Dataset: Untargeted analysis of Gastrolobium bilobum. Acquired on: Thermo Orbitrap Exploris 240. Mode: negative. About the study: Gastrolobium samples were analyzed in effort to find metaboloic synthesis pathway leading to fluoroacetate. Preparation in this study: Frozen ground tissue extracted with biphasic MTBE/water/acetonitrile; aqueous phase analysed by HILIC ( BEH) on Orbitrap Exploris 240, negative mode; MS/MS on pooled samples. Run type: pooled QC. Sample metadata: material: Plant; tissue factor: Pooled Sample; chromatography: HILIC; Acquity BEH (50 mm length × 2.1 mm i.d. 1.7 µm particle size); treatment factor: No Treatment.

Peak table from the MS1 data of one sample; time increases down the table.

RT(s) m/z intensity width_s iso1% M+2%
85 316.7390 5.0e4 1 - -
85 339.8383 3.8e5 4 - -
85 201.0535 2.7e5 2 - -
85 255.0190 2.1e5 2 - -
85 211.0823 1.9e5 2 - -
85 228.0725 1.6e5 2 - -
85 529.1538 1.2e5 1 - -
85 279.0697 9.4e4 2 - -
85 224.9087 9.3e4 2 - -
85 51.2411 6.8e4 1 - -
85 364.8725 5.9e4 3 - -
85 183.8483 5.0e4 2 - -
85 168.0667 4.9e4 1 - -
85 165.0768 1.9e5 2 - -
85 203.0506 1.1e5 1 - -
85 226.8012 9.4e4 2 - -
85 253.0314 8.4e4 3 - -
85 388.8414 8.3e4 2 - -
85 350.0728 7.1e4 1 - -
85 439.1823 6.3e4 2 - -
85 153.9001 5.1e4 3 - -
85 248.8871 7.6e4 3 - -
85 311.1687 5.9e4 4 - -
85 174.8649 5.6e4 2 - -
85 314.1093 2.3e5 2 - -
85 297.1191 2.3e5 1 - -
85 182.8967 1.1e5 3 - -
85 257.8193 6.5e4 3 - -
85 197.8898 3.1e5 2 - -
85 216.8769 3.0e5 2 - -
85 199.8868 1.4e5 2 - -
85 287.0904 1.3e5 2 - -
85 136.9098 1.1e5 3 - -
85 325.8623 5.7e4 6 - -
85 146.9386 6.1e5 1 - -
85 191.8551 3.9e5 2 - -
85 180.8996 3.2e5 3 - -
85 157.8720 1.2e5 2 - -
85 126.8810 1.0e5 2 - -
85 128.8781 7.1e4 2 - -
85 325.1844 5.6e4 3 - -
85 384.8461 5.2e4 2 - -
86 172.8679 2.7e5 3 - -
86 421.1652 1.2e5 2 - -
86 143.8652 1.0e5 2 - -
86 168.8363 8.2e4 2 - -
86 186.8976 6.0e4 2 - -
86 317.8304 5.0e4 1 - -
86 135.0425 5.0e4 1 - -
86 245.9842 1.7e5 3 - -
86 158.8467 1.6e5 3 - -
86 341.8353 1.4e5 4 27 -
86 166.8332 1.1e5 3 - -
86 338.8593 8.0e4 3 - -
86 330.8071 7.3e4 2 - -
86 486.7659 5.0e4 2 - -
86 170.8708 3.9e5 3 - -
86 185.8657 2.4e5 2 - -
86 141.8681 1.5e5 2 - -
86 340.8365 1.5e5 3 - -
86 241.8990 1.0e5 2 - -
86 404.8462 6.4e4 2 - -
86 263.0674 5.9e4 2 - -
86 472.8341 5.0e4 1 - -
86 386.8412 3.6e5 3 16 -
86 258.9159 2.4e5 3 - -
86 376.8125 1.0e5 2 - -
86 326.8301 9.1e4 3 - -
86 159.8787 5.8e4 2 - -
86 146.9660 3.1e5 2 - -
86 155.8741 1.9e5 2 - -
86 170.8332 1.5e5 2 - -
86 408.8233 8.9e4 2 - -
86 224.8035 8.8e4 2 - -
86 172.8305 7.5e4 3 - -
86 326.9034 7.6e4 3 - -
86 307.8562 6.9e4 2 - -
86 306.0580 6.4e4 3 - -
86 236.8305 5.5e4 13 - -
86 75.0087 1.1e5 13 - -
86 256.0197 6.0e4 1 - -
87 309.0464 5.2e4 3 - -
87 171.0663 2.4e5 1 - -
87 147.0664 1.0e5 2 - -
87 423.1123 8.0e4 2 - -
87 737.1547 5.7e4 1 - -
87 456.1721 5.6e4 1 - -
87 372.1148 5.8e5 1 14 -
87 687.1605 3.6e5 3 - -
87 345.0958 1.7e5 1 - -
87 355.1246 1.5e5 1 - -
87 691.1491 6.3e4 2 - -
87 347.0929 6.1e4 1 - -
88 227.9998 1.1e5 8 - -
88 272.0889 1.4e5 1 - -
88 80.9748 1.2e5 14 - -
88 163.9857 6.4e4 1 - -
88 77.0044 5.1e5 1 - -
88 659.1383 5.6e5 3 30 38
88 69.2409 1.9e5 2 - -
88 688.1628 1.2e5 2 - -
88 343.1398 7.8e4 1 - -
88 159.8868 5.2e4 8 - -
89 355.1035 3.3e5 1 22 -
89 175.0612 2.3e5 1 - -
89 669.1671 2.2e5 3 33 -
89 120.0316 1.6e5 2 - -
89 69.3523 5.8e4 1 - -
89 168.9810 5.6e4 9 - -
89 165.0227 1.5e5 5 - -
89 111.0087 1.0e5 4 - -
89 363.0699 5.4e4 1 - -
89 439.0895 5.3e4 2 - -
89 388.0920 4.3e5 1 16 -
89 269.0314 2.3e5 1 - -
89 361.0730 1.3e5 2 - -
89 371.1018 2.0e5 1 - -
89 174.9028 6.7e4 2 - -
89 190.0357 4.9e4 6 - -
89 222.9347 1.7e5 1 - -
89 251.0208 1.2e5 2 - -
89 215.0393 8.3e4 2 - -
89 205.9324 6.1e4 2 - -
89 261.0003 1.8e5 1 - -
89 212.9058 5.8e4 1 - -
90 204.0878 2.8e5 2 - -
90 144.9918 8.9e4 2 - -
90 476.1444 6.5e4 1 - -
90 290.9222 6.1e4 1 - -
90 263.9380 6.0e4 1 - -
90 515.0360 5.3e4 1 - -
90 137.9867 5.1e4 9 - -
90 174.9879 5.0e4 1 - -
90 423.1428 2.4e5 1 21 29
90 267.0834 1.1e5 2 - -
90 98.9068 1.0e5 6 - -
90 487.0910 9.5e4 1 - -
90 513.0389 9.1e4 1 - -
90 501.1590 7.9e4 1 - -
90 459.1543 5.6e4 1 - -
90 197.0287 5.0e4 1 - -
90 455.1536 7.8e4 1 - -
90 373.1170 6.8e4 2 - -
90 411.1077 5.5e4 1 - -
90 421.1364 1.1e5 1 - -
90 173.0455 5.3e4 6 - -
90 130.0509 1.6e5 2 - -
90 235.0823 1.5e5 2 - -
90 230.1033 7.0e4 3 - -
90 390.1077 1.2e5 1 - -
91 175.0248 7.6e4 6 - -
91 94.9808 3.2e5 1 - -
91 184.0615 1.6e5 1 - -
91 344.9791 9.7e4 7 - -
91 287.0083 8.5e4 1 - -
91 656.1465 8.2e4 2 - -
91 226.0124 6.5e4 11 - -
91 593.1511 3.6e5 2 37 -
91 68.9958 1.4e5 7 - -
91 449.2029 1.3e5 1 - -
91 629.1271 9.8e4 1 - -
91 189.0403 5.0e4 2 - -
91 161.0455 5.9e4 5 - -
91 267.0722 5.8e4 2 - -
91 175.9812 5.0e4 1 - -
91 188.0353 1.7e5 1 - -
91 151.0262 1.6e5 1 - -
91 413.2179 1.0e5 1 - -
91 201.0349 1.1e5 1 - -
91 253.9976 6.2e4 2 - -
91 163.9857 5.8e4 5 - -
92 252.0513 9.9e4 1 - -
92 589.1562 5.9e4 1 - -
92 338.8590 5.6e4 2 - -
92 192.8405 5.0e4 3 - -
92 126.8810 9.9e4 2 - -
92 231.9165 9.2e4 3 - -
92 217.0982 7.9e4 1 - -
92 342.9710 6.8e4 1 - -
92 362.8753 5.5e4 6 - -
92 344.9674 5.1e4 1 - -
92 181.0176 4.1e5 2 - -
92 199.0378 2.5e5 2 - -
92 323.0886 2.2e5 1 20 -
92 363.0286 2.1e5 1 20 -
92 257.0434 1.5e5 1 - -
92 209.0666 1.4e5 2 - -
92 221.0666 1.2e5 2 - -
92 93.0078 4.9e5 2 - -
92 231.9374 2.1e5 5 - -
92 284.0623 2.1e5 1 - -
92 431.0159 6.2e4 1 - -
92 366.8570 5.3e4 5 - -
92 401.1090 1.8e5 1 25 -
92 418.0992 1.8e5 1 - -
92 391.0803 1.5e5 1 - -
92 259.0403 7.7e4 1 - -
92 393.0768 6.1e4 1 - -
92 153.9000 5.4e4 2 - -
92 335.0597 5.2e4 1 - -
